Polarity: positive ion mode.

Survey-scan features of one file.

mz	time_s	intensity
626.672	1062	5.5e1
1315.786	1062	5.0e1
401.939	1062	4.5e1
498.510	1063	5.3e1
1285.767	1063	4.5e1
1241.277	1063	6.9e1
469.931	1064	8.3e1
534.486	1064	7.4e1
702.664	1065	5.5e1
877.851	1065	8.0e1
520.491	1065	6.1e1
482.476	1065	5.1e1
589.543	1066	7.5e1
716.714	1066	6.2e1
537.909	1066	6.0e1
605.570	1066	8.7e1
587.512	1066	7.6e1
545.476	1066	3.7e1
129.990	1067	4.5e1
103.510	1069	8.2e1
195.996	1070	4.5e1
169.981	1071	6.3e1
165.988	1071	4.5e1
264.890	1071	2.7e1
261.873	1072	1.9e1
246.867	1072	8.3e1
139.014	1072	2.1e1
156.972	1073	7.8e1
180.989	1073	6.1e1
130.023	1073	1.3e1
296.865	1074	7.4e1
109.023	1074	4.3e1
409.809	1074	1.6e1
480.734	1075	3.4e1
425.794	1075	2.9e1
111.979	1075	5.7e1
112.959	1075	3.0e1
127.457	1075	1.7e1
455.772	1076	7.8e1
379.854	1076	3.3e1
